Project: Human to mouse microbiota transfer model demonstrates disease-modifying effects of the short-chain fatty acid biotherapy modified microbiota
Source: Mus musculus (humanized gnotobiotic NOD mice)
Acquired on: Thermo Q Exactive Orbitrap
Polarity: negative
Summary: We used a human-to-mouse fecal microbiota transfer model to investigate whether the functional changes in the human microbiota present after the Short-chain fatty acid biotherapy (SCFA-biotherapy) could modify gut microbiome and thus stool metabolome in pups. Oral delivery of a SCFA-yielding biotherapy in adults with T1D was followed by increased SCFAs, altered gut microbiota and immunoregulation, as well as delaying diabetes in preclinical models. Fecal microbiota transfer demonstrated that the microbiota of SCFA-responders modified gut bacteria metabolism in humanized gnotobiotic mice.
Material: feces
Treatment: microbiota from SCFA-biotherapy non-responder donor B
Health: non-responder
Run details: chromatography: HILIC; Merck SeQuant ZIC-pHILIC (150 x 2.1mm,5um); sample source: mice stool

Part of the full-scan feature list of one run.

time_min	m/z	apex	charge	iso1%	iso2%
11.96	312.0700	1.0e6	-	-	-
11.96	234.0379	6.7e5	-	-	-
11.96	345.1101	4.7e5	-	-	-
11.96	203.0323	4.4e5	-	-	-
11.96	311.1370	3.7e5	-	-	-
11.98	94.9804	1.7e6	-	-	-
11.98	176.0351	6.2e5	-	-	-
11.98	159.0297	5.9e5	-	-	-
11.98	376.0869	4.5e5	1	37	-
11.98	144.0300	3.5e5	-	-	-
11.99	321.0614	2.7e5	-	-	-
12.01	354.1049	3.1e6	-	-	-
12.01	238.0579	1.0e6	-	-	-
12.01	271.0933	5.4e5	-	-	-
12.01	146.0821	3.0e5	-	-	-
12.01	614.1927	2.7e5	-	-	-
12.02	225.0492	6.1e5	-	-	-
12.02	178.0507	5.1e5	-	-	-
12.02	213.0768	4.1e5	-	-	-
12.02	188.0392	3.4e5	-	-	-
12.02	160.0402	3.1e5	-	-	-
12.04	283.0391	2.1e6	-	-	-
12.04	377.1186	3.0e5	-	-	-
12.06	204.0298	7.8e5	-	-	-
12.06	296.1002	5.9e5	-	-	-
12.06	179.0724	4.2e5	-	-	-
12.06	290.1220	3.8e5	-	-	-
12.06	240.0539	3.2e5	-	-	-
12.07	274.0552	6.5e5	-	-	-
12.07	232.0285	5.8e5	-	-	-
12.07	282.1208	3.2e5	-	-	-
12.09	222.0981	1.4e6	-	-	-
12.09	173.0817	9.0e5	-	-	-
12.09	243.1237	5.9e5	-	-	-
12.09	140.0352	3.8e5	-	-	-
12.09	150.0556	2.9e5	-	-	-
12.09	193.0173	2.8e5	-	-	-
12.10	256.1384	5.3e5	-	-	-
12.10	108.0453	3.3e5	-	-	-
12.10	359.0750	2.8e5	-	-	-
12.12	231.0872	1.4e6	-	-	-
12.12	258.1820	6.7e5	-	-	-
12.12	317.0989	3.4e5	-	-	-
12.13	244.0459	1.9e6	1	11	-
12.13	293.0877	9.6e5	-	-	-
12.13	308.0999	6.0e5	-	-	-
12.13	179.0430	4.0e5	-	-	-
12.13	207.0394	2.8e5	-	-	-
12.15	119.0348	2.2e6	-	-	-
12.15	316.1156	8.8e5	-	-	-
12.15	421.1346	8.4e5	1	27	-
12.15	277.1162	5.9e5	-	-	-
12.15	151.0496	5.7e5	-	-	-
12.15	347.1455	4.4e5	-	-	-
12.15	644.2818	3.5e5	-	-	-
12.15	473.1502	3.4e5	-	-	-
12.16	162.0307	1.1e6	-	-	-
12.16	372.0254	9.9e5	1	19	-
12.16	347.0958	7.6e5	-	-	-
12.16	165.0766	5.2e5	-	-	-
12.16	186.0765	4.8e5	-	-	-
12.16	237.0879	3.8e5	-	-	-
12.16	407.1644	2.8e5	-	-	-
12.18	203.0923	1.4e6	-	-	-
12.18	284.0758	6.5e5	-	-	-
12.18	269.1257	3.8e5	-	-	-
12.18	328.1156	3.7e5	-	-	-
12.18	202.0828	3.5e5	-	-	-
12.19	179.0350	3.0e6	-	-	-
12.19	199.0082	4.8e5	-	-	-
12.19	240.0987	3.5e5	-	-	-
12.19	218.9944	3.3e5	-	-	-
12.21	171.0277	8.0e5	-	-	-
12.21	153.0390	7.8e5	-	-	-
12.21	244.0936	6.2e5	-	-	-
12.21	299.0996	4.6e5	1	32	-
12.22	337.0944	4.7e5	-	-	-
12.24	324.1012	1.4e6	-	-	-
12.24	307.0853	1.2e6	-	-	-
12.24	128.0716	1.2e6	-	-	-
12.24	333.1459	5.6e5	-	-	-
12.24	302.0451	4.0e5	-	-	-
12.24	149.0236	3.8e5	-	-	-
12.24	180.0382	3.0e5	-	-	-
12.24	353.1464	3.0e5	-	-	-
12.24	338.0486	2.8e5	-	-	-
12.25	94.9804	1.9e6	-	-	-
12.25	316.0658	1.6e6	-	-	-
12.25	170.9967	8.5e5	-	-	-
12.25	145.0616	8.0e5	-	-	-
12.25	569.1142	6.6e5	1	32	-
12.25	289.1047	5.9e5	-	-	-
12.25	315.0841	4.5e5	-	-	-
12.25	190.0538	3.9e5	-	-	-
12.25	450.1611	3.5e5	-	-	-
12.25	329.1107	3.2e5	-	-	-
12.25	441.1515	3.0e5	-	-	-
12.25	344.0977	2.7e5	-	-	-
12.27	190.0719	1.7e6	-	-	-
12.27	372.2245	1.0e6	-	-	-
12.27	370.0804	3.6e5	-	-	-
12.27	246.1093	2.9e5	-	-	-
12.28	386.2402	1.2e6	1	17	-
12.28	284.0551	3.6e5	-	-	-
12.28	233.0777	3.4e5	-	-	-
12.28	219.0315	3.1e5	-	-	-
12.30	345.0800	8.2e5	-	-	-
12.30	219.0508	7.5e5	-	-	-
12.30	268.0128	5.2e5	-	-	-
12.30	207.0079	3.1e5	-	-	-
12.31	239.1147	9.8e5	-	-	-
12.31	259.0711	4.9e5	-	-	-
12.31	293.0687	3.4e5	-	-	-
12.31	149.0331	3.1e5	-	-	-
12.33	204.0515	8.4e5	-	-	-
12.33	87.0086	3.9e5	-	-	-
12.33	364.1232	3.4e5	-	-	-
12.33	124.0014	3.4e5	-	-	-
12.33	234.0615	2.7e5	-	-	-
12.34	171.0410	5.1e5	-	-	-
12.34	89.0240	4.9e5	-	-	-
12.34	381.0275	4.4e5	-	-	-
12.34	282.0604	2.9e5	-	-	-
12.34	272.1250	2.8e5	-	-	-
12.36	160.0613	1.6e6	-	-	-
12.36	205.0827	6.8e5	-	-	-
12.36	410.0447	3.9e5	-	-	-
12.36	268.0450	3.5e5	-	-	-
12.37	320.0984	1.9e6	-	-	-
12.37	122.0854	1.5e6	-	-	-
12.37	533.0670	6.5e5	-	-	-
12.37	216.0596	6.4e5	-	-	-
12.37	201.0769	5.6e5	-	-	-
12.37	220.0725	3.3e5	-	-	-
12.37	188.0927	2.9e5	-	-	-
12.39	263.0560	2.3e6	-	-	-
12.39	255.0702	1.1e6	-	-	-
12.39	209.0123	6.7e5	-	-	-
12.39	301.1044	5.5e5	-	-	-
12.39	338.1095	2.9e5	-	-	-
12.40	152.9861	4.1e5	-	-	-
12.40	185.0929	4.0e5	-	-	-
12.40	356.0984	2.8e5	-	-	-
12.42	255.0391	1.1e6	2	22	-
12.42	254.0781	9.6e5	-	-	-
12.43	200.0563	2.7e6	-	-	-
12.43	387.1401	4.7e5	-	-	-
12.43	208.0471	3.0e5	-	-	-
12.45	187.1086	1.5e6	-	-	-
12.45	218.0666	8.9e5	-	-	-
12.45	150.0420	6.1e5	-	-	-
12.45	87.0085	4.3e5	-	-	-
12.45	387.1124	3.2e5	-	-	-
12.46	216.0987	1.7e6	-	-	-
12.46	321.1012	3.6e5	-	-	-
12.46	239.1033	2.8e5	-	-	-
12.48	321.0824	1.2e6	-	-	-
12.48	361.1262	9.4e5	1	25	-
12.48	242.0666	7.1e5	-	-	-
12.48	264.0599	5.0e5	-	-	-
12.48	315.1193	4.4e5	-	-	-
12.48	458.1524	3.1e5	-	-	-
12.50	233.1029	9.6e5	-	-	-
12.50	202.0600	4.9e5	-	-	-
12.50	145.9835	4.1e5	-	-	-
12.50	185.0124	4.0e5	-	-	-
12.50	87.0085	3.6e5	-	-	-
12.51	202.0720	2.1e6	1	10	-
12.51	180.0776	1.8e6	1	8	-
12.51	401.1675	1.0e6	1	20	-
12.51	242.1143	5.9e5	-	-	-
12.51	264.1089	2.9e5	-	-	-
12.53	245.0665	1.7e6	1	9	-
12.53	258.0608	5.5e5	-	-	-
12.53	217.0354	4.7e5	-	-	-
12.53	341.1464	3.0e5	-	-	-
12.54	191.0195	1.3e6	-	-	-
12.54	278.0879	1.1e6	-	-	-
12.54	137.0354	7.6e5	-	-	-
12.54	365.1351	7.5e5	-	-	-
12.54	197.0560	2.9e5	-	-	-
12.56	136.0878	9.5e5	-	-	-
12.56	346.1124	5.8e5	-	-	-
12.56	206.9967	3.3e5	-	-	-
12.56	222.0078	3.0e5	-	-	-
12.57	243.0490	1.0e6	-	-	-
12.57	228.0988	9.4e5	-	-	-
12.57	220.0825	7.7e5	-	-	-
12.57	249.0049	6.6e5	-	-	-
12.57	155.0348	4.5e5	-	-	-
12.57	511.2509	3.6e5	-	-	-
12.59	200.0675	2.2e6	-	-	-
12.59	140.9780	1.8e6	-	-	-
12.59	449.1296	7.6e5	-	-	-
12.59	261.0874	6.7e5	-	-	-
12.59	217.1192	2.8e5	-	-	-
12.60	158.0821	1.4e6	-	-	-
12.60	314.0856	9.1e5	1	23	-
12.60	184.0612	7.3e5	-	-	-
12.60	304.0496	4.7e5	-	-	-
